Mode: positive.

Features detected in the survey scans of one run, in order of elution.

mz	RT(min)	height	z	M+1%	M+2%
100.014	9.22	6.1e0	-	-	-
102.096	9.23	2.6e1	-	-	-
241.890	9.23	1.7e1	-	-	-
182.987	9.23	3.2e1	-	-	-
487.111	9.24	8.1e0	-	-	-
153.979	9.24	7.1e0	-	-	-
433.255	9.26	2.4e1	-	-	-
145.932	9.26	1.1e1	-	-	-
130.972	9.27	3.1e1	-	-	-
186.960	9.27	2.7e1	-	-	-
139.994	9.27	1.8e1	-	-	-
475.261	9.27	1.3e1	-	-	-
488.261	9.27	1.1e1	-	-	-
138.976	9.27	5.1e0	-	-	-
149.962	9.28	1.0e1	-	-	-
171.987	9.28	9.1e0	-	-	-
223.995	9.29	6.1e0	-	-	-
101.516	9.29	4.1e0	-	-	-
111.521	9.30	1.6e1	-	-	-
171.998	9.30	1.1e1	-	-	-
274.870	9.30	4.1e0	-	-	-
303.895	9.31	8.1e0	-	-	-
112.963	9.32	1.4e1	-	-	-
140.997	9.32	1.3e1	-	-	-
241.891	9.33	1.4e1	-	-	-
155.003	9.34	3.7e1	-	-	-
102.515	9.35	4.1e0	-	-	-
201.017	9.36	2.9e1	-	-	-
102.096	9.36	2.2e1	-	-	-
153.002	9.36	4.1e0	-	-	-
159.974	9.37	1.9e1	-	-	-
185.987	9.39	1.3e1	-	-	-
114.972	9.39	9.1e0	-	-	-
111.521	9.39	1.4e1	-	-	-
112.520	9.39	1.0e1	-	-	-
101.514	9.39	8.1e0	-	-	-
258.891	9.39	7.1e0	-	-	-
186.970	9.40	4.1e1	-	-	-
100.018	9.40	9.7e0	-	-	-
158.007	9.40	9.1e0	-	-	-
111.990	9.42	2.5e1	-	-	-
143.961	9.42	1.7e1	-	-	-
100.512	9.43	2.3e1	-	-	-
111.524	9.44	1.3e1	-	-	-
124.963	9.44	5.1e0	-	-	-
145.940	9.45	1.2e1	-	-	-
155.002	9.46	3.7e1	-	-	-
117.974	9.46	8.1e0	-	-	-
186.969	9.47	3.7e1	-	-	-
125.976	9.47	4.1e0	-	-	-
125.965	9.48	5.1e0	-	-	-
114.016	9.49	5.1e0	-	-	-
130.971	9.50	3.1e1	-	-	-
127.979	9.50	5.0e0	-	-	-
102.097	9.52	2.1e1	-	-	-
143.964	9.52	1.3e1	-	-	-
101.508	9.52	4.1e0	-	-	-
102.093	9.53	1.7e1	-	-	-
169.984	9.54	1.3e1	-	-	-
112.518	9.54	9.1e0	-	-	-
130.015	9.54	5.1e0	-	-	-
147.971	9.54	4.1e0	-	-	-
159.972	9.55	1.5e1	-	-	-
182.991	9.56	3.7e1	-	-	-
115.970	9.56	1.8e1	-	-	-
241.890	9.56	1.2e1	-	-	-
112.523	9.56	1.1e1	-	-	-
111.980	9.58	9.5e0	-	-	-
140.957	9.58	5.3e0	-	-	-
130.015	9.58	5.1e0	-	-	-
112.958	9.58	5.1e0	-	-	-
145.931	9.59	9.1e0	-	-	-
102.041	9.59	4.1e0	-	-	-
139.992	9.61	2.8e1	-	-	-
186.963	9.62	2.7e1	-	-	-
100.512	9.63	2.7e1	-	-	-
171.998	9.64	1.3e1	-	-	-
113.020	9.67	1.4e1	-	-	-
185.992	9.67	1.1e1	-	-	-
243.898	9.67	6.4e0	-	-	-
111.524	9.67	1.7e1	-	-	-
169.989	9.67	1.0e1	-	-	-
102.126	9.67	5.1e0	-	-	-
157.000	9.67	5.1e0	-	-	-
125.966	9.69	5.1e0	-	-	-
130.973	9.70	3.8e1	-	-	-
186.967	9.70	3.6e1	-	-	-
140.995	9.70	1.2e1	-	-	-
113.024	9.70	9.1e0	-	-	-
112.521	9.71	1.1e1	-	-	-
112.965	9.72	1.1e1	-	-	-
182.991	9.72	2.7e1	-	-	-
142.964	9.73	9.2e0	-	-	-
115.972	9.74	1.9e1	-	-	-
143.965	9.74	1.5e1	-	-	-
100.014	9.74	9.1e0	-	-	-
313.891	9.74	4.1e0	-	-	-
111.522	9.75	1.3e1	-	-	-
101.073	9.75	8.1e0	-	-	-
169.985	9.76	1.4e1	-	-	-
110.980	9.76	3.4e0	-	-	-
171.999	9.77	8.1e0	-	-	-
109.023	9.77	5.1e0	-	-	-
155.005	9.78	3.4e1	-	-	-
113.017	9.78	8.1e0	-	-	-
183.087	9.79	1.6e1	-	-	-
149.962	9.81	1.0e1	-	-	-
165.986	9.81	7.1e0	-	-	-
130.011	9.81	5.1e0	-	-	-
101.015	9.81	5.1e0	-	-	-
107.075	9.81	4.1e0	-	-	-
139.028	9.82	4.1e0	-	-	-
110.531	9.83	5.1e0	-	-	-
102.508	9.83	4.1e0	-	-	-
102.015	9.83	4.1e0	-	-	-
242.893	9.83	6.1e0	-	-	-
101.009	9.83	5.1e0	-	-	-
114.973	9.84	6.1e0	-	-	-
114.079	9.86	4.1e0	-	-	-
155.002	9.88	4.2e1	-	-	-
142.969	9.89	1.5e1	-	-	-
201.015	9.89	2.8e1	-	-	-
159.974	9.89	1.2e1	-	-	-
126.959	9.89	6.1e0	-	-	-
137.994	9.89	5.6e0	-	-	-
182.991	9.90	3.8e1	-	-	-
111.523	9.91	2.2e1	-	-	-
387.197	9.91	4.1e0	-	-	-
415.232	9.92	1.2e1	-	-	-
110.526	9.92	4.1e0	-	-	-
130.972	9.93	3.3e1	-	-	-
186.968	9.93	3.2e1	-	-	-
140.994	9.93	1.6e1	-	-	-
112.965	9.93	1.6e1	-	-	-
171.999	9.93	8.2e0	-	-	-
258.903	9.93	6.1e0	-	-	-
101.015	9.94	3.3e0	-	-	-
107.069	9.95	7.1e0	-	-	-
128.956	9.96	3.9e1	-	-	-
102.093	9.96	2.4e1	-	-	-
138.991	9.96	9.1e0	-	-	-
460.284	9.97	1.5e1	-	-	-
156.992	9.97	1.0e1	-	-	-
447.259	9.97	4.1e0	-	-	-
101.072	9.98	5.2e0	-	-	-
153.987	9.99	5.1e0	-	-	-
115.969	10.00	1.9e1	-	-	-
102.126	10.00	5.1e0	-	-	-
143.970	10.00	2.0e1	-	-	-
101.512	10.00	4.1e0	-	-	-
155.002	10.01	2.9e1	-	-	-
149.954	10.02	3.6e0	-	-	-
258.900	10.03	9.2e0	-	-	-
145.936	10.04	7.7e0	-	-	-
110.523	10.06	4.1e0	-	-	-
126.966	10.08	6.1e0	-	-	-
100.514	10.09	2.2e1	-	-	-
241.891	10.09	1.4e1	-	-	-
159.971	10.09	9.1e0	-	-	-
223.995	10.10	8.9e0	-	-	-
102.098	10.10	1.2e1	-	-	-
101.071	10.11	9.1e0	-	-	-
102.036	10.11	5.1e0	-	-	-
147.978	10.11	4.1e0	-	-	-
391.288	10.11	4.1e0	-	-	-
346.305	10.12	1.7e1	-	-	-
142.961	10.12	6.1e0	-	-	-
125.972	10.12	5.1e0	-	-	-
117.964	10.13	1.0e1	-	-	-
165.994	10.13	6.1e0	-	-	-
130.013	10.13	6.1e0	-	-	-
303.887	10.13	6.1e0	-	-	-
337.240	10.14	1.9e1	-	-	-
173.003	10.14	4.1e0	-	-	-
115.971	10.15	2.1e1	-	-	-
135.120	10.16	8.7e0	-	-	-
569.259	10.16	8.1e0	-	-	-
109.023	10.16	4.1e0	-	-	-
109.109	10.16	4.1e0	-	-	-
201.016	10.17	2.9e1	-	-	-
102.094	10.17	1.8e1	-	-	-
213.891	10.17	4.1e0	-	-	-
126.977	10.18	5.1e0	-	-	-
699.365	10.19	2.1e1	-	-	-
143.962	10.19	1.9e1	-	-	-
155.993	10.19	8.1e0	-	-	-
114.977	10.20	1.0e1	-	-	-
167.985	10.20	5.1e0	-	-	-
366.658	10.20	4.7e0	-	-	-
353.277	10.21	4.1e1	-	-	-
731.294	10.21	1.0e1	-	-	-
101.509	10.21	6.9e0	-	-	-
102.021	10.22	1.1e1	-	-	-
191.183	10.22	6.1e0	-	-	-
112.522	10.23	1.6e1	-	-	-
130.974	10.24	2.9e1	-	-	-
186.993	10.24	1.1e1	-	-	-
159.972	10.24	1.0e1	-	-	-
142.967	10.24	1.0e1	-	-	-
102.128	10.24	5.1e0	-	-	-
